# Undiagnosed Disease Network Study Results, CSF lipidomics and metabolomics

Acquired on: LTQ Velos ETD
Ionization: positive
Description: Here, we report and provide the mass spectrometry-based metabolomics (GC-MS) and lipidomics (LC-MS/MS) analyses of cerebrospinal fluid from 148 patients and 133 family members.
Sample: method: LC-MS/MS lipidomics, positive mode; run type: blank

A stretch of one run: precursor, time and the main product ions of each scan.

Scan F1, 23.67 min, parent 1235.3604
340.9625: 22, 429.1716: 50, 430.1096: 15, 795.8691: 24, 1170.4825: 21,
1174.9260: 22, 1185.3536: 100, 1186.3516: 71, 1198.9011: 20, 1200.3810: 17

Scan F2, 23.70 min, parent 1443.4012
355.0580: 29, 356.0783: 13, 429.0797: 30, 431.1648: 23, 503.1287: 15,
505.1686: 10, 1406.4152: 7, 1407.3890: 18, 1408.3177: 15, 1409.2805: 100

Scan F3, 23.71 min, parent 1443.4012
325.0774: 8, 341.0532: 18, 355.0117: 41, 429.1526: 32, 430.0309: 13,
503.0986: 22, 504.1074: 12, 1392.0376: 12, 1407.1150: 53, 1408.1888: 100

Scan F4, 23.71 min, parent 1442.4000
324.8832: 19, 341.0230: 18, 355.0913: 73, 429.1601: 86, 445.2061: 12,
503.1545: 48, 577.0271: 15, 1405.5979: 26, 1406.7755: 100, 1407.4811: 86

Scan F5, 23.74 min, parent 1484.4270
449.2002: 87, 890.6775: 26, 1329.8027: 100, 1362.2400: 56, 1395.2181: 20,
1395.8440: 30, 1468.1399: 40

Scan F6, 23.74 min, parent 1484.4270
454.9477: 54, 1157.9755: 23, 1295.1074: 25, 1308.0168: 18, 1343.2737: 40,
1394.0110: 15, 1427.0798: 17, 1448.0618: 100, 1467.0403: 19

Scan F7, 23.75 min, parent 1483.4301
988.5250: 55, 1039.1936: 58, 1198.1055: 53, 1219.2959: 64, 1325.1553: 43,
1342.3492: 63, 1395.2230: 43, 1416.4479: 83, 1429.4446: 62, 1447.8823: 100

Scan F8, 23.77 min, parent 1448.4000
96.8996: 78, 96.9289: 84, 248.7652: 80, 520.9052: 80, 665.9828: 86,
673.6895: 78, 725.3786: 78, 731.2361: 81, 826.4911: 100, 1187.8539: 84

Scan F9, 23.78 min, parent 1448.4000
429.1003: 25, 1411.6957: 60, 1412.8049: 100, 1413.4651: 97

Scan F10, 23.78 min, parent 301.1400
133.1493: 10, 240.1848: 100, 241.1292: 11, 243.2942: 13, 245.1150: 16,
264.1299: 5, 282.2592: 13, 283.3520: 35, 284.0751: 6, 285.1469: 5

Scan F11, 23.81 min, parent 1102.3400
163.0590: 5, 176.1082: 4, 207.0685: 6, 237.0792: 100, 238.0806: 20,
239.0753: 10, 360.9877: 4, 721.1500: 4, 925.8829: 5, 996.5242: 4

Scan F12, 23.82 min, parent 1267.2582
1041.1326: 14, 1129.1013: 24, 1161.2411: 21, 1179.9543: 18, 1180.8287: 16,
1191.1206: 19, 1209.9180: 16, 1217.1388: 100, 1233.2009: 40, 1249.5107: 14

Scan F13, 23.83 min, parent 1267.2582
1070.2646: 27, 1161.6722: 20, 1178.9777: 32, 1209.2278: 21, 1212.8860: 35,
1215.5972: 56, 1216.2780: 100, 1224.0486: 21, 1231.3125: 40, 1232.3490: 95

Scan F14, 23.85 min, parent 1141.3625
877.1138: 34, 906.4533: 82, 980.3289: 84, 1054.3419: 41, 1092.9938: 100,
1097.5852: 32, 1104.7065: 53, 1124.2323: 76, 1125.0685: 51, 1129.3875: 35

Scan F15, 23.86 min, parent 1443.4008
343.0023: 11, 355.0800: 24, 357.0027: 14, 429.2407: 33, 430.2205: 14,
1355.9821: 21, 1395.2468: 15, 1406.2389: 11, 1408.5129: 34, 1409.2166: 100

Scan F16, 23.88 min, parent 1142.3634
669.5985: 21, 892.6385: 48, 901.0077: 32, 1056.8518: 28, 1086.5839: 22,
1092.9227: 35, 1095.6210: 20, 1125.8081: 39, 1126.7886: 100, 1128.6139: 45

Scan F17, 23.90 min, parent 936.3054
207.0131: 7, 237.0191: 100, 311.0736: 12, 355.0325: 9, 371.0833: 11,
385.0756: 7, 445.1024: 7, 459.1917: 7, 607.2363: 5, 681.2632: 6

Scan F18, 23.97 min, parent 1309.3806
281.1529: 8, 355.1604: 25, 357.1797: 10, 429.0612: 21, 430.9586: 8,
503.1584: 19, 505.1578: 14, 1259.9492: 12, 1261.2581: 100, 1275.4066: 11

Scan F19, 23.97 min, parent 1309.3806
341.0713: 13, 355.0216: 26, 355.9999: 24, 429.0153: 32, 430.1151: 24,
503.0400: 18, 504.0525: 17, 1258.9663: 25, 1260.1456: 100, 1274.3024: 20

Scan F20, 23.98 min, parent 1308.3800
281.0870: 11, 341.1632: 14, 355.0368: 47, 429.1573: 45, 445.1483: 13,
503.0918: 28, 1257.4886: 10, 1258.2780: 22, 1259.2834: 100, 1273.4421: 23

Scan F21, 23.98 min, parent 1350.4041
895.9368: 75, 1054.1479: 62, 1114.9758: 70, 1134.1073: 50, 1159.2000: 47,
1174.9252: 49, 1221.6768: 64, 1235.7925: 51, 1247.0699: 54, 1299.3021: 100

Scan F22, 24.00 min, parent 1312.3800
355.0783: 16, 357.1799: 27, 429.0887: 24, 430.1451: 19, 430.9991: 19,
504.0334: 17, 504.9471: 16, 1262.6158: 86, 1263.2649: 100, 1277.2202: 24

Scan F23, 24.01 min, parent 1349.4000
959.5054: 39, 1261.1606: 74, 1281.1334: 86, 1291.1019: 36, 1302.9790: 81,
1312.4080: 83, 1314.0322: 100, 1314.6399: 55, 1323.8828: 52, 1332.0594: 58

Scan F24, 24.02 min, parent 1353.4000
1130.9480: 62, 1237.4755: 58, 1264.8625: 53, 1275.2947: 23, 1295.3984: 100,
1295.9984: 81, 1300.0642: 22, 1314.7902: 22, 1334.9612: 46, 1336.3658: 70

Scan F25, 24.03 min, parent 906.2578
149.0448: 43, 221.0843: 84, 225.0429: 31, 281.0511: 67, 341.0176: 97,
342.0180: 35, 355.0701: 100, 356.0703: 40, 359.0284: 43, 429.0883: 29

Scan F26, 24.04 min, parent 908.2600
149.0448: 53, 221.0843: 100, 281.0511: 70, 341.0176: 97, 342.0180: 44,
343.0157: 48, 355.0701: 97, 356.0704: 45, 357.0675: 53, 359.0284: 41

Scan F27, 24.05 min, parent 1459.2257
1249.1355: 34, 1323.0763: 51, 1336.5665: 60, 1337.2460: 100, 1353.2141: 34,
1411.0530: 46, 1424.3271: 14, 1425.1824: 58, 1427.1499: 19, 1442.8873: 18

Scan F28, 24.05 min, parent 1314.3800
114.8664: 94, 268.8471: 95, 295.2559: 92, 345.7471: 91, 820.9757: 98,
889.1794: 94, 1057.5260: 97, 1077.1355: 100, 1100.7803: 91, 1252.7845: 94

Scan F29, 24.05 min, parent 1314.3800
1265.2781: 100, 1279.1898: 43

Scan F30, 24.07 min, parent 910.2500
149.0447: 74, 221.0841: 100, 281.0509: 61, 283.0480: 49, 341.0168: 64,
342.0175: 55, 343.0150: 93, 355.0696: 63, 356.0696: 55, 357.0675: 93

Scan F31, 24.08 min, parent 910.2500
341.0282: 17, 343.0280: 19, 355.0773: 33, 356.0704: 27, 357.0874: 47,
429.0881: 42, 430.1151: 49, 431.0773: 100, 432.0917: 48, 433.0628: 38

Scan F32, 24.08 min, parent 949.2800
355.3345: 37, 398.2956: 79, 429.1321: 58, 601.5896: 67, 846.1652: 47,
866.4222: 78, 911.5120: 50, 923.6537: 37, 931.2645: 34, 932.5657: 100

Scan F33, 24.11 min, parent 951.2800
429.2690: 41, 461.0972: 38, 695.7979: 74, 751.6175: 40, 863.8743: 100,
905.9872: 78, 913.7264: 37, 918.7017: 42, 932.8019: 64, 940.8369: 66

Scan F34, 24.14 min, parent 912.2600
221.0837: 99, 223.0806: 70, 283.0493: 63, 341.0153: 56, 343.0166: 90,
344.0146: 58, 357.0668: 100, 358.0672: 64, 359.0670: 49, 897.1884: 53

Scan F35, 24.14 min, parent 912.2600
342.9927: 26, 356.0963: 27, 357.0829: 55, 358.0781: 38, 359.0491: 35,
430.0576: 36, 431.1004: 100, 432.1003: 87, 433.0667: 85, 434.0578: 35

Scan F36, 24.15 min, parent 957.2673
548.3593: 29, 898.2261: 45, 899.4965: 48, 911.7602: 57, 912.7169: 65,
922.3417: 47, 925.7792: 25, 930.4533: 26, 940.2034: 58, 940.8171: 100

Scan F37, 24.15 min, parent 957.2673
775.0834: 19, 825.6712: 19, 876.7391: 20, 905.6682: 18, 910.7806: 100,
911.7109: 43, 921.2571: 45, 931.9074: 17, 938.8534: 66, 939.7167: 93

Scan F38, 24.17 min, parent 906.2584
149.0449: 39, 207.0323: 22, 221.0844: 80, 225.0429: 28, 281.0511: 60,
299.0616: 27, 341.0177: 100, 355.0701: 100, 359.0286: 41, 429.0886: 31

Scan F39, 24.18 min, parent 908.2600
149.0449: 54, 221.0844: 100, 281.0511: 65, 341.0176: 86, 342.0182: 46,
343.0160: 46, 355.0705: 83, 356.0701: 41, 357.0677: 57, 359.0287: 40

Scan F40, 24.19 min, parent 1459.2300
1160.1519: 13, 1234.0741: 18, 1248.1422: 30, 1322.1730: 49, 1335.3257: 25,
1336.1613: 100, 1352.1056: 35, 1409.4010: 14, 1410.2502: 52, 1425.9404: 19

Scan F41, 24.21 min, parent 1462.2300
1236.9486: 15, 1251.0266: 23, 1324.1161: 15, 1325.0685: 38, 1338.1614: 31,
1339.0453: 100, 1355.0115: 22, 1412.2159: 11, 1413.0594: 57, 1427.0974: 12

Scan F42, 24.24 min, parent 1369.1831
1175.1355: 4, 1248.1095: 6, 1249.0337: 20, 1336.9866: 100, 1352.9573: 12

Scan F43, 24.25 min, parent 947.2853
658.5974: 20, 887.2658: 47, 901.8647: 26, 911.8657: 44, 914.7762: 42,
916.5652: 30, 928.7653: 100, 929.6549: 34, 930.7745: 54, 934.6201: 21

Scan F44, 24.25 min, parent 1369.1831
1160.0809: 5, 1173.9834: 5, 1247.2086: 4, 1248.1116: 23, 1335.1010: 9,
1336.1473: 100, 1352.0514: 11

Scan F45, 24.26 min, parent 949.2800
806.6226: 26, 889.7716: 29, 891.5184: 30, 911.7960: 27, 913.8307: 69,
928.7618: 25, 930.8613: 33, 931.8886: 68, 932.9070: 32, 935.0936: 100

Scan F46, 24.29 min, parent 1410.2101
1234.1593: 91, 1234.9380: 63, 1248.5114: 49, 1249.1960: 49, 1323.0763: 100,
1341.0670: 78, 1351.5259: 42, 1374.8363: 40, 1393.8109: 34, 1395.1339: 100

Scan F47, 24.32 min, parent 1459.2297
1161.0343: 14, 1235.1620: 26, 1249.1354: 41, 1323.0311: 68, 1336.5698: 60,
1337.1702: 100, 1353.0354: 27, 1411.1366: 60, 1425.2930: 33, 1427.1772: 15

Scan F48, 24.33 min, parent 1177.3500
187.7717: 6, 237.0792: 100, 238.0798: 34, 239.0762: 24, 349.8029: 6,
371.0013: 6, 476.7360: 7, 934.2663: 8, 1121.7916: 6, 1135.6390: 7

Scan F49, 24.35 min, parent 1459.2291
1159.9390: 9, 1233.9307: 17, 1248.0631: 28, 1320.9489: 7, 1321.9869: 32,
1335.8755: 100, 1351.9678: 14, 1409.9694: 27, 1424.0133: 25, 1426.0293: 9

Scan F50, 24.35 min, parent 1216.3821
806.8055: 35, 1040.2399: 71, 1129.2111: 76, 1165.8838: 49, 1174.9299: 48,
1177.5468: 79, 1181.6725: 54, 1185.9264: 44, 1198.7776: 44, 1200.0901: 100

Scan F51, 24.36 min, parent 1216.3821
361.0840: 48, 756.9361: 43, 1054.2374: 100, 1131.1935: 32, 1158.8656: 38,
1159.9607: 38, 1165.7367: 53, 1175.8572: 38, 1181.9590: 73, 1198.8558: 92

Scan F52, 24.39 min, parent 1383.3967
341.0798: 39, 355.0899: 54, 429.0850: 61, 431.0637: 47, 503.0862: 44,
504.0899: 45, 1333.4521: 30, 1334.4642: 61, 1335.2642: 100, 1349.1029: 37

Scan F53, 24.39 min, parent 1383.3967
355.0186: 40, 356.0280: 18, 429.0867: 53, 430.0282: 30, 503.1059: 23,
504.0058: 16, 1332.8774: 32, 1333.5669: 20, 1334.2017: 100, 1348.0435: 24

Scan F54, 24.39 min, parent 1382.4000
325.0042: 11, 341.0440: 22, 355.0518: 77, 429.0884: 89, 503.0203: 29,
1294.2352: 10, 1331.8796: 13, 1332.7009: 45, 1333.3577: 100, 1347.4719: 42

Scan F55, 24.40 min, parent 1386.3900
355.0902: 21, 356.0815: 12, 357.1217: 14, 429.0942: 21, 430.1959: 14,
431.1676: 22, 505.2645: 16, 1336.3439: 47, 1337.3872: 100, 1351.3306: 23

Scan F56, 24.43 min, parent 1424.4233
981.4631: 37, 999.3065: 35, 1248.9690: 32, 1321.0557: 63, 1334.5972: 67,
1337.0485: 100, 1359.7478: 38, 1389.1633: 56, 1390.2150: 41, 1408.3425: 74

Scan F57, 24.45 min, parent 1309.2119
1101.0527: 11, 1115.0792: 5, 1187.9451: 8, 1189.0200: 42, 1203.0743: 4,
1276.2611: 18, 1277.0978: 100, 1292.2216: 7, 1293.1565: 23

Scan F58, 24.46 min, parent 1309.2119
1099.1005: 4, 1100.0704: 9, 1113.3569: 4, 1114.1643: 9, 1187.4430: 16,
1188.1530: 36, 1275.5079: 25, 1276.2079: 100, 1291.5686: 6, 1292.1794: 22

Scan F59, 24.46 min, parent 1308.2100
1025.0735: 3, 1098.9623: 10, 1113.0695: 9, 1186.9886: 38, 1274.9950: 100,
1290.4608: 5, 1291.0880: 20

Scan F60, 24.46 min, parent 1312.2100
1103.0262: 8, 1117.1309: 4, 1189.0551: 4, 1190.1014: 10, 1191.0021: 28,
1278.9441: 100, 1279.7267: 4, 1294.9714: 27
